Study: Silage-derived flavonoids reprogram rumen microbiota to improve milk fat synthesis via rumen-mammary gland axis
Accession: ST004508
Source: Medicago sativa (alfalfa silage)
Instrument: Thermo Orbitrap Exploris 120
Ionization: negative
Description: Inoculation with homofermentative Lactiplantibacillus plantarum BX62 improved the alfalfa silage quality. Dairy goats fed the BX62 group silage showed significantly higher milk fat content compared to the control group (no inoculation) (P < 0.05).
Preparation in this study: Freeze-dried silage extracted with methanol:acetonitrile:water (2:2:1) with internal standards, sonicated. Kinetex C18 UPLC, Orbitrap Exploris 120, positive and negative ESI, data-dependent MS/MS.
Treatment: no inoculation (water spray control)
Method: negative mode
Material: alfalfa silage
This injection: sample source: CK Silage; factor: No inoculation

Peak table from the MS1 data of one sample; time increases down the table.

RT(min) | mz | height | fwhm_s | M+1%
3.53 | 139.112 | 1.5e6 | 2 | -
3.53 | 727.149 | 1.4e6 | 3 | -
3.53 | 515.299 | 1.1e6 | 3 | -
3.53 | 355.138 | 1.0e6 | 5 | -
3.53 | 862.321 | 9.9e5 | 3 | -
3.53 | 845.371 | 9.6e5 | 1 | -
3.54 | 449.146 | 2.2e6 | 4 | -
3.54 | 958.001 | 2.0e6 | 2 | -
3.54 | 349.175 | 1.9e6 | 4 | -
3.54 | 293.102 | 1.6e6 | 4 | -
3.54 | 159.102 | 1.5e6 | 2 | -
3.54 | 675.298 | 1.3e6 | 4 | -
3.54 | 655.273 | 1.3e6 | 2 | -
3.54 | 435.186 | 1.3e6 | 3 | -
3.54 | 347.231 | 1.0e6 | 1 | -
3.54 | 957.506 | 7.6e6 | 4 | 55
3.54 | 456.258 | 5.6e6 | 5 | 29
3.54 | 767.143 | 5.6e6 | 5 | 37
3.54 | 304.121 | 3.9e6 | 4 | -
3.54 | 230.139 | 2.6e6 | 4 | -
3.54 | 825.201 | 2.5e6 | 5 | 51
3.54 | 314.159 | 1.5e6 | 4 | -
3.54 | 257.102 | 1.5e6 | 5 | -
3.54 | 599.212 | 1.4e6 | 2 | -
3.54 | 663.371 | 1.0e6 | 3 | -
3.54 | 483.306 | 1.0e6 | 6 | -
3.54 | 589.238 | 9.7e5 | 2 | -
3.55 | 675.132 | 5.3e6 | 2 | 38
3.55 | 1011.216 | 5.1e6 | 2 | 56
3.55 | 428.263 | 4.3e6 | 5 | -
3.55 | 461.050 | 2.8e6 | 3 | -
3.55 | 272.185 | 1.7e6 | 3 | -
3.55 | 430.226 | 1.6e6 | 6 | -
3.55 | 694.281 | 1.6e6 | 2 | -
3.55 | 657.289 | 1.2e6 | 4 | -
3.55 | 625.275 | 1.1e6 | 3 | -
3.55 | 465.082 | 1.0e6 | 2 | -
3.55 | 697.209 | 1.0e6 | 2 | -
3.55 | 431.227 | 9.7e5 | 5 | -
3.55 | 637.117 | 9.7e5 | 2 | -
3.55 | 265.143 | 9.6e5 | 8 | -
3.55 | 165.055 | 4.9e6 | 3 | -
3.55 | 601.132 | 3.1e6 | 2 | 43
3.55 | 344.242 | 2.4e6 | 3 | -
3.55 | 313.071 | 1.7e6 | 3 | -
3.55 | 495.128 | 1.5e6 | 3 | -
3.55 | 463.066 | 1.5e6 | 3 | -
3.55 | 711.110 | 1.1e6 | 1 | -
3.55 | 432.294 | 1.0e6 | 3 | -
3.55 | 327.089 | 9.9e5 | 5 | -
3.56 | 492.245 | 6.0e6 | 3 | 53
3.56 | 421.316 | 4.1e6 | 3 | 26
3.56 | 471.239 | 3.2e6 | 3 | 67
3.56 | 397.270 | 3.1e6 | 2 | -
3.56 | 181.050 | 2.5e6 | 2 | -
3.56 | 193.086 | 2.0e6 | 3 | -
3.56 | 296.095 | 1.3e6 | 3 | -
3.56 | 340.185 | 1.1e6 | 6 | -
3.56 | 406.235 | 1.1e6 | 2 | -
3.56 | 424.290 | 9.6e5 | 2 | -
3.57 | 395.255 | 5.5e6 | 6 | 22
3.57 | 377.068 | 2.5e6 | 5 | 40
3.57 | 257.175 | 1.7e6 | 8 | -
3.57 | 363.192 | 1.6e6 | 5 | -
3.57 | 340.067 | 1.6e6 | 2 | -
3.57 | 422.274 | 1.6e6 | 5 | -
3.57 | 408.250 | 1.4e6 | 2 | -
3.57 | 355.175 | 1.4e6 | 24 | -
3.57 | 429.266 | 1.3e6 | 3 | -
3.57 | 147.044 | 1.2e6 | 2 | -
3.57 | 489.269 | 1.1e6 | 7 | -
3.57 | 694.783 | 9.7e5 | 1 | -
3.57 | 419.300 | 7.1e6 | 9 | 26
3.57 | 255.123 | 6.7e6 | 6 | -
3.57 | 486.245 | 6.2e6 | 5 | 53
3.57 | 187.133 | 5.9e6 | 3 | -
3.57 | 343.044 | 5.5e6 | 5 | 22
3.57 | 531.206 | 4.5e6 | 4 | 29
3.57 | 755.144 | 4.4e6 | 5 | 42
3.57 | 645.122 | 4.1e6 | 4 | 35
3.57 | 315.180 | 3.1e6 | 5 | -
3.57 | 579.253 | 2.4e6 | 4 | 56
3.57 | 692.123 | 2.1e6 | 1 | -
3.57 | 436.233 | 2.1e6 | 4 | -
3.57 | 723.175 | 2.0e6 | 5 | 39
3.57 | 419.216 | 1.6e6 | 5 | -
3.57 | 361.083 | 1.6e6 | 5 | -
3.57 | 449.273 | 1.3e6 | 5 | -
3.57 | 314.205 | 1.0e6 | 2 | -
3.57 | 251.128 | 9.5e5 | 4 | -
3.58 | 981.206 | 4.6e6 | 2 | 51
3.58 | 359.279 | 2.7e6 | 9 | -
3.58 | 571.123 | 2.0e6 | 2 | 39
3.58 | 941.471 | 1.9e6 | 3 | -
3.58 | 333.609 | 1.3e6 | 3 | -
3.58 | 281.175 | 1.0e6 | 2 | -
3.58 | 623.196 | 4.4e6 | 3 | 31
3.58 | 361.055 | 4.2e6 | 3 | -
3.58 | 417.284 | 3.8e6 | 3 | 25
3.58 | 627.279 | 3.8e6 | 3 | 41
3.58 | 284.149 | 3.5e6 | 3 | -
3.58 | 811.446 | 3.3e6 | 3 | 45
3.58 | 283.060 | 3.1e6 | 3 | -
3.58 | 373.258 | 2.7e6 | 10 | -
3.58 | 385.222 | 2.4e6 | 10 | -
3.58 | 364.995 | 2.0e6 | 3 | -
3.58 | 456.294 | 2.0e6 | 8 | -
3.58 | 357.263 | 1.8e6 | 5 | -
3.58 | 567.185 | 1.7e6 | 2 | -
3.58 | 1059.497 | 1.7e6 | 3 | 66
3.58 | 603.302 | 1.3e6 | 3 | -
3.58 | 241.143 | 1.2e6 | 10 | -
3.58 | 135.045 | 1.1e6 | 4 | -
3.58 | 389.049 | 1.1e6 | 2 | -
3.58 | 378.226 | 1.1e6 | 3 | -
3.58 | 289.164 | 1.1e6 | 2 | -
3.58 | 1111.509 | 1.0e6 | 1 | -
3.58 | 641.257 | 1.0e6 | 3 | -
3.58 | 755.213 | 1.0e6 | 3 | -
3.58 | 358.176 | 9.8e5 | 5 | -
3.59 | 831.471 | 4.8e6 | 3 | 56
3.59 | 1015.508 | 4.1e6 | 4 | 55
3.59 | 662.113 | 3.8e6 | 2 | 47
3.59 | 393.240 | 3.7e6 | 4 | 24
3.59 | 829.308 | 3.7e6 | 2 | 90
3.59 | 313.128 | 3.0e6 | 4 | -
3.59 | 625.262 | 2.7e6 | 3 | 39
3.59 | 601.263 | 2.6e6 | 3 | -
3.59 | 645.254 | 2.6e6 | 4 | 44
3.59 | 493.113 | 2.0e6 | 3 | -
3.59 | 895.393 | 1.8e6 | 19 | -
3.59 | 839.441 | 1.6e6 | 3 | -
3.59 | 621.099 | 1.6e6 | 2 | -
3.59 | 70.567 | 1.5e6 | 2 | -
3.59 | 536.117 | 1.3e6 | 3 | -
3.59 | 597.234 | 1.3e6 | 3 | -
3.59 | 74.765 | 1.3e6 | 2 | -
3.59 | 753.366 | 9.8e5 | 2 | -
3.60 | 300.180 | 5.8e6 | 3 | 20
3.60 | 1081.497 | 3.9e6 | 2 | 66
3.60 | 445.243 | 1.3e6 | 6 | -
3.60 | 661.118 | 1.1e6 | 2 | -
3.60 | 431.111 | 1.1e6 | 2 | -
3.60 | 179.107 | 1.1e6 | 2 | -
3.60 | 942.470 | 1.0e6 | 3 | -
3.60 | 398.253 | 4.6e6 | 4 | -
3.60 | 356.169 | 3.3e6 | 3 | -
3.60 | 756.278 | 2.0e6 | 4 | 117
3.60 | 359.242 | 1.9e6 | 4 | -
3.60 | 551.239 | 1.9e6 | 2 | -
3.60 | 441.260 | 1.8e6 | 3 | -
3.60 | 375.274 | 1.7e6 | 4 | -
3.60 | 589.144 | 1.6e6 | 3 | -
3.60 | 270.170 | 1.4e6 | 2 | -
3.60 | 381.057 | 1.2e6 | 3 | -
3.60 | 300.027 | 9.5e5 | 2 | -
3.61 | 606.248 | 7.3e6 | 2 | 64
3.61 | 581.251 | 5.7e6 | 3 | 63
3.61 | 478.229 | 5.0e6 | 2 | 50
3.61 | 519.185 | 3.3e6 | 3 | 46
3.61 | 651.089 | 3.2e6 | 2 | 34
3.61 | 340.211 | 2.3e6 | 2 | -
3.61 | 281.138 | 2.0e6 | 3 | -
3.61 | 793.297 | 1.9e6 | 1 | 83
3.61 | 342.189 | 1.7e6 | 3 | -
3.61 | 314.195 | 1.6e6 | 3 | -
3.61 | 378.045 | 1.6e6 | 2 | -
3.61 | 259.154 | 1.5e6 | 2 | -
3.61 | 448.069 | 1.4e6 | 4 | -
3.61 | 564.185 | 1.4e6 | 1 | -
3.61 | 603.275 | 1.3e6 | 1 | -
3.61 | 417.248 | 1.2e6 | 10 | -
3.61 | 329.179 | 1.2e6 | 3 | -
3.61 | 419.718 | 9.5e5 | 4 | -
3.61 | 434.221 | 8.0e6 | 2 | 37
3.61 | 617.280 | 3.7e6 | 6 | 69
3.61 | 643.271 | 3.1e6 | 3 | 76
3.61 | 555.161 | 2.8e6 | 2 | -
3.61 | 631.107 | 2.7e6 | 2 | 63
3.61 | 579.206 | 1.6e6 | 2 | -
3.61 | 677.351 | 1.5e6 | 2 | -
3.61 | 171.102 | 1.5e6 | 10 | -
3.61 | 951.194 | 1.3e6 | 2 | -
3.61 | 913.441 | 1.3e6 | 3 | -
3.61 | 602.269 | 1.2e6 | 3 | -
3.61 | 125.060 | 1.2e6 | 3 | -
3.61 | 412.209 | 1.2e6 | 1 | -
3.61 | 376.177 | 1.1e6 | 2 | -
3.62 | 572.264 | 4.8e6 | 6 | 57
3.62 | 869.450 | 4.4e6 | 5 | 49
3.62 | 632.284 | 4.1e6 | 3 | 74
3.62 | 664.271 | 3.5e6 | 2 | 63
3.62 | 469.075 | 3.4e6 | 4 | -
3.62 | 443.227 | 3.2e6 | 5 | 54
3.62 | 651.133 | 2.8e6 | 4 | 46
3.62 | 239.128 | 2.6e6 | 6 | -
3.62 | 338.172 | 2.3e6 | 3 | -
3.62 | 778.291 | 2.1e6 | 2 | -
3.62 | 335.152 | 1.9e6 | 4 | -
3.62 | 974.501 | 1.8e6 | 11 | -
3.62 | 492.226 | 1.5e6 | 4 | -
3.62 | 396.195 | 1.4e6 | 2 | -
3.62 | 557.159 | 1.1e6 | 1 | -
3.62 | 741.775 | 1.0e6 | 2 | -
3.62 | 99.008 | 1.0e6 | 6 | -
3.63 | 231.159 | 7.9e6 | 3 | 15
3.63 | 328.175 | 5.6e6 | 5 | -
3.63 | 621.078 | 5.1e6 | 2 | -
3.63 | 401.086 | 5.1e6 | 4 | -
3.63 | 342.154 | 4.4e6 | 3 | -
3.63 | 273.133 | 4.4e6 | 3 | -
3.63 | 405.200 | 4.3e6 | 4 | 45
3.63 | 427.126 | 2.5e6 | 4 | -
3.63 | 485.219 | 2.3e6 | 2 | -
3.63 | 799.299 | 1.8e6 | 2 | -
3.63 | 987.475 | 1.6e6 | 4 | 51
3.63 | 576.237 | 1.4e6 | 1 | -
3.63 | 335.133 | 1.2e6 | 6 | -
3.63 | 477.081 | 1.1e6 | 2 | -
3.63 | 402.164 | 1.1e6 | 3 | -
3.63 | 601.096 | 8.2e6 | 3 | 38
3.63 | 391.069 | 7.1e6 | 4 | 33
3.63 | 785.154 | 6.3e6 | 4 | 39
3.63 | 211.024 | 5.8e6 | 2 | -
3.63 | 515.230 | 5.6e6 | 3 | 48
3.63 | 628.261 | 5.5e6 | 2 | 70
3.63 | 1051.486 | 4.6e6 | 2 | 61
3.63 | 636.258 | 4.2e6 | 3 | 70
3.63 | 283.074 | 3.3e6 | 3 | -
3.63 | 234.113 | 2.9e6 | 3 | -
3.63 | 334.164 | 2.9e6 | 3 | -
3.63 | 286.201 | 2.3e6 | 2 | -
3.63 | 371.242 | 2.2e6 | 13 | -
3.63 | 617.090 | 1.9e6 | 2 | 64
3.63 | 534.175 | 1.8e6 | 2 | -
3.63 | 817.122 | 1.6e6 | 6 | -
3.63 | 921.185 | 1.5e6 | 1 | -
3.63 | 748.281 | 1.4e6 | 2 | -
3.63 | 620.244 | 1.4e6 | 2 | -
3.63 | 463.102 | 1.2e6 | 2 | -
3.63 | 185.117 | 1.2e6 | 8 | -
3.63 | 385.149 | 1.1e6 | 4 | -
3.63 | 540.226 | 1.0e6 | 2 | -
3.63 | 864.311 | 9.8e5 | 2 | -
3.64 | 305.021 | 7.8e6 | 4 | 16
3.64 | 116.928 | 5.8e6 | 37 | -
3.64 | 575.073 | 5.5e6 | 3 | 46
3.64 | 332.038 | 5.0e6 | 4 | 18
3.64 | 399.273 | 3.7e6 | 4 | 38
3.64 | 675.252 | 3.4e6 | 2 | 82
3.64 | 662.125 | 2.8e6 | 2 | 84
3.64 | 299.090 | 2.5e6 | 6 | -
3.64 | 1067.480 | 2.4e6 | 2 | 56
3.64 | 971.441 | 2.0e6 | 3 | -
3.64 | 343.105 | 1.7e6 | 5 | -
3.64 | 906.812 | 1.7e6 | 1 | 77
3.64 | 898.814 | 1.5e6 | 1 | -
3.64 | 550.169 | 1.4e6 | 2 | -
3.64 | 443.190 | 1.3e6 | 2 | -
3.64 | 596.255 | 1.2e6 | 3 | -
3.64 | 483.305 | 1.2e6 | 4 | -
3.64 | 741.131 | 1.1e6 | 3 | -
3.64 | 865.314 | 1.0e6 | 1 | -
3.64 | 937.179 | 1.0e6 | 2 | -
3.64 | 209.117 | 5.7e6 | 3 | -
3.64 | 779.281 | 5.1e6 | 2 | 82
3.64 | 117.034 | 3.7e6 | 3 | -
3.64 | 404.211 | 3.1e6 | 4 | -
3.64 | 670.122 | 2.9e6 | 2 | 50
3.64 | 683.249 | 2.6e6 | 3 | 112
3.64 | 117.031 | 1.9e6 | 3 | -
3.64 | 726.137 | 1.4e6 | 4 | -
3.64 | 402.089 | 1.0e6 | 3 | -
3.64 | 381.172 | 9.5e5 | 8 | -
3.65 | 845.450 | 7.8e6 | 4 | 50
3.65 | 88.988 | 4.5e6 | 24 | -
3.65 | 343.080 | 3.8e6 | 3 | -
3.65 | 742.263 | 3.3e6 | 3 | 90
3.65 | 273.039 | 3.2e6 | 3 | -
3.65 | 296.128 | 2.4e6 | 4 | -
3.65 | 691.753 | 1.6e6 | 2 | -
3.65 | 436.149 | 1.5e6 | 4 | -
3.65 | 401.101 | 1.4e6 | 3 | -
3.65 | 349.038 | 1.2e6 | 3 | -
3.65 | 597.262 | 1.2e6 | 3 | -
3.65 | 298.165 | 9.6e5 | 3 | -
3.66 | 321.016 | 5.1e6 | 3 | 19
3.66 | 361.091 | 3.8e6 | 4 | -
3.66 | 339.143 | 3.5e6 | 4 | -
3.66 | 587.081 | 3.5e6 | 3 | 45
3.66 | 611.247 | 2.8e6 | 4 | 35
3.66 | 297.039 | 2.1e6 | 8 | -
3.66 | 221.081 | 1.9e6 | 4 | -
3.66 | 669.179 | 1.8e6 | 4 | -
3.66 | 770.277 | 1.6e6 | 3 | 82
3.66 | 811.170 | 1.1e6 | 4 | -
3.66 | 553.075 | 4.2e6 | 3 | -
3.66 | 609.060 | 3.4e6 | 3 | 32
3.66 | 725.133 | 3.3e6 | 5 | -
3.66 | 609.233 | 2.9e6 | 3 | 37
3.66 | 499.180 | 2.7e6 | 4 | -
3.66 | 537.080 | 2.2e6 | 2 | -
3.66 | 545.224 | 2.1e6 | 4 | -
3.66 | 593.236 | 2.0e6 | 3 | -
3.66 | 320.185 | 1.5e6 | 3 | -
3.66 | 1113.486 | 1.5e6 | 1 | 55
3.66 | 530.234 | 1.4e6 | 3 | -
3.66 | 421.711 | 1.3e6 | 3 | -
3.66 | 490.278 | 1.2e6 | 8 | -
3.66 | 697.245 | 1.1e6 | 2 | -
3.66 | 896.397 | 1.1e6 | 17 | -
3.66 | 404.713 | 1.1e6 | 4 | -
3.66 | 634.082 | 1.1e6 | 2 | -
3.66 | 354.190 | 1.0e6 | 3 | -
3.66 | 258.142 | 1.0e6 | 3 | -
3.67 | 827.440 | 8.1e6 | 5 | 51
3.67 | 446.220 | 7.5e6 | 3 | 23
3.67 | 387.131 | 6.2e6 | 4 | 15
3.67 | 348.034 | 6.2e6 | 4 | -
3.67 | 422.222 | 3.6e6 | 5 | 67
3.67 | 701.409 | 2.0e6 | 5 | 53
3.67 | 500.223 | 1.8e6 | 4 | 68
3.67 | 669.273 | 1.5e6 | 3 | -
3.67 | 400.168 | 1.4e6 | 4 | -
3.67 | 181.123 | 1.4e6 | 4 | -
3.67 | 955.466 | 1.4e6 | 3 | -
3.67 | 278.138 | 1.2e6 | 4 | -
3.67 | 833.280 | 1.1e6 | 2 | -
3.67 | 367.042 | 9.7e5 | 4 | -
3.67 | 853.195 | 9.7e5 | 2 | -
3.67 | 114.056 | 4.6e6 | 175 | -
3.67 | 225.112 | 4.5e6 | 4 | -
3.67 | 841.419 | 3.2e6 | 3 | 49
3.67 | 363.237 | 1.9e6 | 6 | -
3.67 | 907.170 | 1.7e6 | 2 | -
3.67 | 501.196 | 1.4e6 | 3 | -
3.67 | 415.081 | 1.3e6 | 2 | -
3.67 | 435.095 | 1.3e6 | 4 | -
3.67 | 474.251 | 1.2e6 | 4 | -
3.67 | 610.290 | 1.2e6 | 5 | -
3.67 | 268.097 | 9.7e5 | 2 | -
3.68 | 257.138 | 5.6e6 | 4 | -
3.68 | 327.181 | 4.3e6 | 5 | -
3.68 | 362.063 | 3.5e6 | 4 | 39
3.68 | 371.091 | 2.6e6 | 3 | 25
3.68 | 214.144 | 1.7e6 | 3 | -
3.68 | 311.054 | 1.4e6 | 2 | -
3.68 | 373.204 | 1.3e6 | 5 | -
3.68 | 412.213 | 1.2e6 | 5 | -
3.68 | 406.188 | 1.2e6 | 3 | -
3.68 | 419.198 | 1.0e6 | 3 | -
3.69 | 621.122 | 3.8e6 | 4 | 39
3.69 | 567.174 | 1.4e6 | 4 | -
3.69 | 645.310 | 1.2e6 | 3 | 61
3.69 | 310.058 | 5.0e6 | 3 | 34
3.69 | 347.058 | 2.7e6 | 3 | -
3.69 | 416.264 | 2.0e6 | 4 | -
3.69 | 312.174 | 1.7e6 | 4 | -
3.69 | 286.164 | 1.3e6 | 3 | -
3.69 | 463.224 | 1.3e6 | 3 | 67
3.69 | 250.107 | 1.1e6 | 3 | -
3.70 | 927.451 | 6.7e6 | 3 | 54
3.70 | 305.174 | 4.8e6 | 4 | 17
3.70 | 667.258 | 4.4e6 | 4 | 33
3.70 | 356.206 | 4.2e6 | 4 | 21
3.70 | 597.269 | 1.9e6 | 2 | -
3.70 | 359.162 | 1.8e6 | 3 | -
3.70 | 386.180 | 1.6e6 | 3 | -
3.70 | 493.112 | 1.5e6 | 4 | -
3.70 | 330.191 | 1.3e6 | 3 | -
3.70 | 422.274 | 1.2e6 | 5 | -
3.70 | 610.791 | 1.2e6 | 4 | -
3.70 | 478.093 | 9.9e5 | 4 | -
3.70 | 271.154 | 7.4e6 | 6 | 19
3.70 | 339.179 | 5.9e6 | 4 | 32
3.70 | 613.263 | 5.5e6 | 3 | 34
3.70 | 213.112 | 5.2e6 | 3 | 11
3.70 | 257.175 | 5.2e6 | 4 | 18
3.70 | 484.230 | 4.9e6 | 3 | 65
3.70 | 297.075 | 4.2e6 | 3 | 26
3.70 | 500.243 | 2.9e6 | 3 | 52
3.70 | 625.357 | 2.7e6 | 5 | 38
3.70 | 243.159 | 2.5e6 | 3 | -
3.70 | 537.102 | 2.2e6 | 4 | -
3.70 | 207.065 | 1.9e6 | 3 | -
3.70 | 755.144 | 1.7e6 | 6 | -
3.70 | 187.097 | 1.4e6 | 4 | -
3.70 | 406.206 | 1.4e6 | 4 | -
3.70 | 401.252 | 1.3e6 | 7 | -
3.70 | 313.071 | 1.1e6 | 3 | -
3.70 | 99.008 | 1.1e6 | 8 | -
3.71 | 651.409 | 3.9e6 | 3 | 43
3.71 | 72.827 | 3.0e6 | 2 | -
3.71 | 281.044 | 3.0e6 | 3 | -
3.71 | 383.068 | 2.5e6 | 5 | 34
3.71 | 249.148 | 2.5e6 | 3 | -
3.71 | 657.290 | 2.0e6 | 5 | 46
3.71 | 587.269 | 1.8e6 | 10 | 56
3.71 | 518.225 | 1.1e6 | 3 | -
3.71 | 687.503 | 1.1e6 | 6 | -
